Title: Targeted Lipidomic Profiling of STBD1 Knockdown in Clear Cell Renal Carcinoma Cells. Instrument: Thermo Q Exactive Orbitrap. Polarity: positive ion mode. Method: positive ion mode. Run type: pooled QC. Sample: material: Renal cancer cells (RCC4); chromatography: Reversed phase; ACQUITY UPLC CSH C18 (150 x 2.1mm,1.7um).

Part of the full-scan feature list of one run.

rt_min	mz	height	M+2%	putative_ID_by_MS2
7.03	445.1202	2.3e6	23
7.03	462.1466	1.9e6	24
7.05	701.5592	2.2e6	10	C39H77N2O6P [M+H]+
7.22	704.5222	2.7e6	11	PC 30:1, C38H74NO8P [M+H]+
7.22	625.5189	1.9e6	10
7.24	512.5036	4.3e7	7
7.24	534.4855	1.2e6	6
7.43	730.5381	1.4e6	12	C40H77NO8P+
7.49	689.5593	8.9e5	10
7.54	570.5475	1.1e6	9
7.65	780.5537	4.0e6	-	C44H78NO8P [M+H]+
7.73	698.4988	1.1e7	12	C42H68NO7+
7.73	681.4722	6.2e6	10
7.73	768.5771	3.4e6	16
7.73	782.5927	2.8e6	16
7.73	726.5330	1.5e6	16
7.73	754.5616	1.3e6	-
7.73	739.5255	1.1e6	-
7.73	725.5096	1.1e6	-
7.78	339.2891	1.7e6	3	C21H39O3+
7.83	1024.6778	1.3e6	23
7.86	1046.6596	2.2e6	20
7.86	715.5819	1.6e6	10
7.89	570.5472	1.1e7	9
7.89	742.5607	1.8e6	-
7.89	718.5378	1.3e6	-
7.91	764.5435	2.0e6	-
7.91	759.5875	2.0e6	11
7.91	708.5381	1.4e6	10
7.94	651.5345	9.2e5	14	C43H72O5 [M+H-H2O]+
8.08	725.5562	2.3e7	11
8.08	828.5512	2.7e6	-	C46H80NO8P [M+Na]+
8.08	764.5215	1.9e6	-	C43H75NO8P+
8.08	741.5280	1.0e6	-
8.08	793.5435	9.0e5	-
8.10	806.5689	2.3e7	-	C46H81NO8P+
8.10	862.6246	1.2e7	15
8.10	577.5189	6.6e6	8	C37H70O5 [M+H-H2O]+
8.10	884.6067	4.1e6	13
8.10	844.6141	2.6e6	16
8.10	744.5531	2.5e6	13	C41H78NO8P [M+H]+
8.10	520.5086	2.4e6	-
8.10	854.5700	1.5e6	-	C48H82NO8P [M+Na]+
8.10	538.5191	1.0e6	-	Cer 34:1;O2, C34H67NO3 [M+H]+
8.13	703.5745	1.6e8	11
8.13	756.5535	3.3e6	-
8.13	702.5738	1.1e6	-
8.15	764.5582	3.9e6	-	PC O-36:6, C44H78NO7P [M+H]+
8.15	718.5373	1.4e6	-
8.15	740.5226	1.0e6	-
8.15	859.5306	1.0e6	-
8.18	832.5846	2.4e7	16	C48H82NO8P [M+H]+
8.18	836.5432	5.9e6	24	PS 40:6, C46H78NO10P [M+H]+
8.18	783.5724	3.8e6	-
8.18	770.5688	3.7e6	15	C43H80NO8P [M+H]+
8.18	885.5453	9.9e5	-
8.20	706.5376	1.3e8	11	C38H77NO8P+
8.20	728.5196	6.2e6	-
8.20	909.5457	1.7e6	-
8.20	880.5905	1.7e6	24	PI 36:2, C45H83O13P [M+NH4]+
8.20	790.5738	9.6e5	-	C46H81NO7P+
8.23	738.6464	1.5e8	11
8.23	627.5345	3.5e7	11
8.23	603.5346	1.1e7	7	C39H71O4+
8.23	887.5642	1.1e7	15
8.23	904.5906	9.7e6	14
8.23	737.6403	6.5e6	-
8.23	863.5644	2.7e6	12
8.23	794.5682	1.0e6	-	C45H80NO8P [M+H]+
8.23	341.3045	9.8e5	-
8.23	369.3512	9.5e5	-	C27H45+
8.25	760.6282	1.0e7	11
8.25	653.5501	2.6e6	-
8.25	729.5902	1.6e6	-	C41H82N2O6P+
8.25	913.5798	1.1e6	-	C49H86O13P+
8.33	536.1653	8.3e7	32
8.33	584.5611	3.3e6	9
8.33	519.1389	2.1e6	30
8.33	492.4774	1.4e6	-	Cer 32:1;O2, C32H63NO3 [M+H-H2O]+
8.33	532.4703	1.1e6	-
8.33	503.1074	1.0e6	32
8.33	770.5098	9.5e5	-
8.35	732.5534	8.1e7	12
8.35	754.5352	1.3e7	11
8.35	766.5736	4.9e6	13	PC O-36:5, C44H80NO7P [M+H]+
8.35	822.5228	1.3e6	-
8.38	762.5277	1.7e6	96
8.38	466.5344	9.6e5	-
8.40	782.5688	1.9e7	14
8.40	804.5510	3.1e6	-
8.40	792.5892	2.0e6	21	PC O-38:6, C46H82NO7P [M+H]+
8.43	722.5116	1.1e7	11
8.43	577.5188	2.1e6	-	C37H69O4+
8.45	790.5377	3.0e6	18
8.45	788.5436	1.4e6	-
8.48	808.5846	2.1e7	14
8.48	830.5668	2.6e6	-
8.50	722.5538	1.7e7	12
8.50	700.5719	1.5e7	11	HexCer 34:1;O2, C40H77NO8 [M+H]+
8.50	520.5090	2.6e6	-	Cer 34:1;O2, C34H67NO3 [M+H-H2O]+
8.50	1422.1199	2.6e6	-
8.50	518.4931	1.7e6	-
8.50	538.5195	1.5e6	-
8.50	536.5037	1.3e6	-
8.50	1454.1027	1.2e6	55
8.53	682.5612	8.7e6	12
8.53	834.6005	6.3e6	18	PC 40:6, C48H84NO8P [M+H]+
8.53	748.5269	2.4e6	-
8.53	1480.1199	1.6e6	41
8.53	1427.1385	1.1e6	32
8.53	864.6404	9.6e5	-
8.55	705.5902	2.8e7	11	C39H82N2O6P+
8.55	727.5721	5.6e6	11
8.58	758.5691	5.9e7	13	C42H81NO8P+
8.58	790.5746	1.8e6	-	PC O-38:7, C46H80NO7P [M+H]+
8.60	780.5511	9.7e6	-	C42H80NO8P [M+Na]+
8.63	690.5067	1.3e6	10
8.65	540.5350	3.7e7	7
8.65	724.5271	1.4e6	10	C41H75NO7P+
8.68	629.5503	2.8e6	10
8.68	740.5225	2.0e6	-
8.71	784.5847	3.9e7	14
8.71	806.5668	7.8e6	-
8.71	717.5899	1.2e6	13	SM 35:1;O2, C40H81N2O6P [M+H]+
8.73	716.5225	3.0e6	12	C39H75NO8P+
8.73	605.3156	2.4e6	6	Bis (2,4-di-tert-butylphenyl) pentaerythritol diphosphite, C33H50O6P2 [M+H]+
8.76	766.5379	4.8e6	-	C43H77NO8P+
8.76	814.5717	1.2e6	-
8.79	690.5430	2.5e6	-	PC O-30:1, C38H76NO7P [M+H]+
8.81	792.5898	5.4e6	-	PC O-38:6, C46H82NO7P [M+H]+
8.81	720.5535	5.1e6	-	C39H79NO8P+
8.81	843.5825	1.1e6	-
8.83	818.6041	2.8e6	13
8.83	1528.2037	2.4e6	39
8.83	792.5543	1.0e6	-	C45H79NO8P+
8.86	753.6131	3.9e8	11
8.86	1506.2194	1.0e7	40
8.86	791.5704	1.2e6	-
8.86	1537.1923	1.1e6	47
8.86	1151.8980	9.7e5	-
8.89	513.5370	8.1e7	7
8.89	531.5476	4.5e7	8
8.89	752.6071	2.6e7	-
8.89	775.5947	2.4e7	12
8.89	748.5277	1.9e7	12
8.89	1194.8180	1.0e7	39
8.89	753.6840	2.5e6	-
8.89	1501.1268	1.9e6	51
8.89	1306.1373	1.8e6	28
8.89	716.5585	1.7e6	-	C40H78NO7P [M+H]+
8.89	271.3118	1.6e6	-
8.89	753.6700	1.5e6	-
8.89	1199.7718	1.2e6	-
8.89	1505.2148	1.2e6	-
8.89	751.6005	1.1e6	-
8.89	1499.1771	1.0e6	-
8.89	753.5223	1.0e6	-
8.91	746.5695	2.6e7	12	C41H80NO8P [M+H]+
8.91	553.5295	1.4e7	8
8.91	1084.0701	5.9e6	25
8.91	512.5310	4.7e6	-
8.91	766.5739	3.0e6	-	PC O-36:5, C44H80NO7P [M+H]+
8.91	530.5415	2.8e6	-
8.91	495.5264	1.4e6	-
8.91	552.5232	1.2e6	-
8.93	692.5587	1.0e7	12	C38H79NO7P+
8.93	702.5877	5.9e6	-
8.93	540.5351	1.9e6	-
8.93	814.5611	1.2e6	-
8.96	810.6005	1.1e7	13	C46H84NO8P [M+H]+
8.96	724.5696	4.4e6	12
8.96	742.5382	3.7e6	11
8.96	774.5432	3.5e6	25	C45H77NO7P+
8.96	768.5502	2.3e6	12
8.96	1477.1789	1.0e6	-
8.96	714.5413	9.6e5	-
9.01	832.5829	1.4e6	-	C46H84NO8P [M+Na]+
9.01	629.5502	1.3e6	-
9.03	772.5848	1.3e7	16	C43H82NO8P [M+H]+
9.03	794.5671	2.5e6	-	C43H82NNaO8P+
9.06	766.5383	5.0e6	-	C43H77NO8P+
9.11	736.5698	1.0e6	11
9.14	768.5897	8.1e6	-	PC O-36:4, C44H82NO7P [M+H]+
9.14	790.5720	1.8e6	-
9.16	711.5665	3.7e6	11
9.16	740.5564	1.7e6	-
9.16	816.5880	1.4e6	-
9.19	865.5801	1.5e6	12
9.19	742.5739	1.4e6	-
9.19	882.6063	1.4e6	-	C45H85O13P [M+NH4]+
9.19	887.5622	8.9e5	19
9.22	724.5275	1.8e7	11
9.22	718.5745	1.1e7	11	C40H80NO7P [M+H]+
9.22	794.6053	8.3e6	13	PC O-38:5, C46H84NO7P [M+H]+
9.22	605.5505	6.0e6	8	C39H73O4+
9.22	746.5103	2.0e6	-
9.22	674.5120	1.1e6	-
9.24	834.6008	8.2e6	-	C48H84NO8P [M+H]+
9.24	798.6005	2.3e6	15	C45H85NO8P+
9.24	820.6213	1.6e6	14	C48H86NO7P [M+H]+
